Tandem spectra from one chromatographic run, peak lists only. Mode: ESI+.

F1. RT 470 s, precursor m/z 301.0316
    185.115;286
    191.171;294
    205.147;174
    209.192;437
    212.240;170
    217.888;197
    240.093;170
    260.957;205
    262.129;270
    262.146;1000
    263.116;317
    263.149;287
    283.229;410
    285.293;166

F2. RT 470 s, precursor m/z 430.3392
    311.294;1000
    312.298;155

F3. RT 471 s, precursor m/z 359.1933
    268.292;146
    268.306;117
    317.208;209
    317.221;110
    340.360;1000
    341.357;105

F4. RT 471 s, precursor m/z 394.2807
    295.362;373
    309.171;153
    311.127;183
    313.126;160
    326.221;325
    335.234;164
    336.986;231
    353.222;354
    355.156;160
    355.216;172
    355.239;172
    357.149;1000
    360.259;168
    394.275;172

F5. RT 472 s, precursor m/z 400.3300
    283.265;1000
    284.268;137
    311.296;433
    312.298;43

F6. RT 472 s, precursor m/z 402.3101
    283.263;1000
    284.270;135
    312.301;59

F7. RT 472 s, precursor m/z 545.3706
    410.382;65
    446.356;1000
    447.359;258
    448.354;263
    486.389;691
    487.394;167
    488.377;112
    488.394;103
    489.388;55

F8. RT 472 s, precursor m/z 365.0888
    170.055;286
    200.027;262
    203.056;267
    203.065;267
    243.099;291
    243.900;384
    285.100;689
    285.149;282
    292.239;340
    306.256;481
    324.326;1000
    325.208;301
    349.292;277
    365.092;281

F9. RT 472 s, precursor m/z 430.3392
    311.294;1000
    312.298;185

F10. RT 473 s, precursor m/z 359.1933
    268.311;593
    320.257;656
    320.275;432
    340.349;405
    340.361;1000
    341.359;713

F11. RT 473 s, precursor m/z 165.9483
    149.988;1000

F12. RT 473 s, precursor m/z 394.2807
    309.176;353
    311.126;492
    312.812;353
    313.159;464
    313.818;653
    314.005;384
    315.826;630
    320.344;369
    355.153;630
    355.212;369
    357.142;521
    357.156;1000
    375.220;392
    379.396;376

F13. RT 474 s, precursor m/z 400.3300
    283.263;1000
    284.268;163
    311.297;126

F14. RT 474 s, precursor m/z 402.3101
    283.263;1000
    284.268;150

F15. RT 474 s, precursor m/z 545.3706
    446.355;1000
    447.361;286
    448.355;288
    449.358;46
    486.387;603
    487.392;188
    488.387;148

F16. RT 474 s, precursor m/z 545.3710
    410.377;62
    446.356;1000
    447.360;286
    448.355;306
    449.361;52
    486.388;568
    487.391;177
    488.385;136

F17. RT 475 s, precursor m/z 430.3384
    310.312;160
    311.295;1000
    312.298;141

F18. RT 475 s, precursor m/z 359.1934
    167.108;539
    268.299;800
    302.229;507
    317.206;915
    319.145;455
    340.358;1000

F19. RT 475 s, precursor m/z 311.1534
    209.116;219
    229.861;170
    231.016;216
    231.866;139
    233.227;197
    270.274;308
    272.249;563
    272.264;1000
    273.266;261
    275.167;139
    275.278;141
    296.201;161
    296.330;186
    311.153;277

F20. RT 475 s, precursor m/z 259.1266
    157.093;78
    157.103;286
    167.107;78
    171.118;173
    185.094;75
    185.104;89
    199.147;172
    213.165;1000
    214.165;107
    219.993;73
    223.144;57
    241.158;854
    242.167;85
    245.228;51

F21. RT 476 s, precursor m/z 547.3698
    380.290;61
    410.385;47
    411.385;66
    446.349;70
    447.358;644
    448.354;1000
    449.364;262
    450.373;62
    487.377;185
    487.398;263
    488.384;526
    488.403;234
    489.389;151
    489.413;56

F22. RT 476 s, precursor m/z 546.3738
    378.289;53
    446.357;1000
    447.342;55
    447.363;278
    448.356;376
    449.355;72
    486.383;375
    486.401;246
    487.385;116
    487.408;48
    488.387;197
    489.391;53

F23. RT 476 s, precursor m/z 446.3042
    151.114;187
    166.120;267
    180.142;963
    210.117;240
    280.230;503
    282.135;182
    323.079;850
    325.093;378
    325.273;178
    326.312;1000
    363.062;227
    389.014;209
    405.191;205
    410.385;383

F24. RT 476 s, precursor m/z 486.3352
    230.246;160
    240.204;139
    311.315;181
    340.335;157
    365.144;136
    366.106;127
    406.128;157
    407.145;183
    426.418;274
    444.221;214
    447.247;154
    449.231;157
    450.412;1000
    451.422;187

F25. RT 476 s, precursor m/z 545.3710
    410.384;79
    446.356;1000
    447.360;259
    448.357;258
    449.358;82
    486.386;503
    486.406;138
    487.371;44
    487.393;126
    488.383;217
    488.403;77
    489.403;43

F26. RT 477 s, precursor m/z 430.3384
    311.294;1000
    312.297;153
    312.310;42

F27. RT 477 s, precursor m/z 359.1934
    268.298;763
    319.223;1000
    321.203;790
    340.345;703
    340.362;878

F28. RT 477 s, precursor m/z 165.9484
    165.070;23
    165.124;7
    165.134;10
    165.982;1000
    166.129;10
    166.159;6

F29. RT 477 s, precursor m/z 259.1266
    176.028;421
    181.068;1000
    185.130;271
    199.109;321
    201.102;243
    213.167;464
    217.001;286
    217.889;250
    219.990;919
    221.081;293
    228.902;243
    230.251;314
    241.158;307
    244.222;257

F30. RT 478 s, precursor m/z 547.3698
    382.231;69
    415.361;64
    424.154;90
    446.360;111
    447.358;849
    448.353;1000
    448.383;75
    449.363;272
    487.382;256
    487.400;285
    488.381;537
    488.407;303
    489.390;266
    536.109;80

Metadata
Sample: run type: blank; method: UPLC-QTOF DDA MS/MS, 1 uL injection
Title: Zostera 171106 CDWpeak 150-1200mz
